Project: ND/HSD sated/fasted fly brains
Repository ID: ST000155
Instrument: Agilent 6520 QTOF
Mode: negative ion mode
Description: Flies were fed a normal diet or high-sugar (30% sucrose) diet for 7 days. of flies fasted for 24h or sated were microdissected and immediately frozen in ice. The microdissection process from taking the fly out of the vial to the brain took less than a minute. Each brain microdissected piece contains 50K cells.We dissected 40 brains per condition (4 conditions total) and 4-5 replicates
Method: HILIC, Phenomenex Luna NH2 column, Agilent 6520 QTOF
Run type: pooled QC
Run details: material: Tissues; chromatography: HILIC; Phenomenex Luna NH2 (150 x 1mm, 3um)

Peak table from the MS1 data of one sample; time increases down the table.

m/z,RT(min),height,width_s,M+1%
479.482,3.77,1.8e3,18,51
483.300,3.77,1.6e3,19,-
193.053,3.77,1.2e3,17,-
818.569,3.77,7.1e2,19,-
653.301,3.79,2.3e3,21,-
729.352,3.79,7.3e2,15,55
704.557,3.80,1.6e3,19,46
242.077,3.80,1.2e3,42,-
227.201,3.80,9.1e2,121,-
424.243,3.82,1.7e3,14,-
498.266,3.82,1.0e3,7,-
158.122,3.82,7.6e2,7,-
527.329,3.84,8.2e2,22,-
703.546,3.84,7.8e2,12,-
254.958,3.85,9.8e2,32,-
176.928,3.85,8.2e2,45,-
571.349,3.85,7.8e2,19,-
382.235,3.87,2.3e3,17,-
569.266,3.87,9.7e2,12,-
776.544,3.87,7.4e2,15,-
659.249,3.89,1.4e3,16,48
377.237,3.89,1.0e3,7,-
498.259,3.89,9.0e2,8,-
192.902,3.89,8.0e2,53,-
513.309,3.90,1.8e3,19,-
718.527,3.90,9.5e2,32,-
493.463,3.90,9.0e2,14,-
101.024,3.90,7.4e2,56,-
427.257,3.90,7.3e2,9,-
791.483,3.92,8.2e2,15,-
756.589,3.92,6.8e2,12,-
437.435,3.94,2.0e3,12,43
383.233,3.94,8.5e2,18,-
557.336,3.95,1.3e3,17,-
793.498,3.95,9.9e2,14,-
152.932,3.95,9.4e2,37,-
421.403,3.97,1.5e3,29,-
426.260,3.97,1.5e3,18,-
718.514,3.99,1.5e3,7,-
465.431,4.00,1.5e3,16,-
410.405,4.00,1.0e3,16,-
367.104,4.00,7.2e2,13,-
192.068,4.02,8.2e2,25,-
529.304,4.04,1.4e3,20,-
368.977,4.04,1.1e3,19,-
150.934,4.04,8.3e2,36,-
467.144,4.04,8.1e2,14,-
392.114,4.04,7.9e2,13,-
456.272,4.04,7.1e2,16,-
499.292,4.05,1.4e3,19,-
438.432,4.05,6.7e2,9,-
720.488,4.07,1.8e3,21,73
543.320,4.07,9.9e2,18,-
689.530,4.07,7.7e2,13,61
466.437,4.07,7.4e2,13,-
455.267,4.09,2.3e3,21,-
411.384,4.10,1.3e3,14,38
250.147,4.10,1.1e3,8,-
113.024,4.12,1.7e3,76,-
688.542,4.12,1.2e3,44,-
419.389,4.12,7.1e2,16,-
573.327,4.14,7.9e2,16,-
513.164,4.14,6.8e2,13,-
193.054,4.17,1.1e3,107,-
437.408,4.22,1.8e3,9,31
442.251,4.22,7.7e2,6,-
382.376,4.24,1.5e3,16,-
439.383,4.24,9.5e2,13,-
150.935,4.24,7.0e2,44,-
439.112,4.25,1.6e3,18,29
463.345,4.27,1.1e3,14,-
547.421,4.27,1.1e3,20,-
121.030,4.27,1.0e3,54,-
465.313,4.27,9.1e2,11,-
689.542,4.27,7.2e2,4,-
379.084,4.29,8.4e2,10,-
425.363,4.30,1.0e3,17,-
1030.013,4.32,8.1e2,20,-
689.553,4.32,7.3e2,14,-
717.524,4.34,1.4e3,40,-
409.376,4.34,1.3e3,12,-
208.071,4.34,1.3e3,32,-
210.918,4.37,7.1e2,16,-
745.520,4.39,2.2e3,11,-
365.343,4.39,2.2e3,18,34
499.148,4.39,1.8e3,17,36
367.108,4.39,8.0e2,34,-
477.165,4.40,8.1e2,16,-
354.346,4.44,1.5e3,16,-
367.105,4.44,9.7e2,9,-
485.135,4.45,1.6e3,17,36
435.316,4.45,1.2e3,19,-
216.035,4.47,1.2e3,62,-
653.287,4.49,9.8e2,15,-
156.949,4.49,8.7e2,10,-
519.391,4.49,8.4e2,16,-
321.210,4.50,9.9e2,15,-
397.333,4.52,8.8e2,14,-
326.313,4.52,7.3e2,14,-
337.310,4.59,1.4e3,21,-
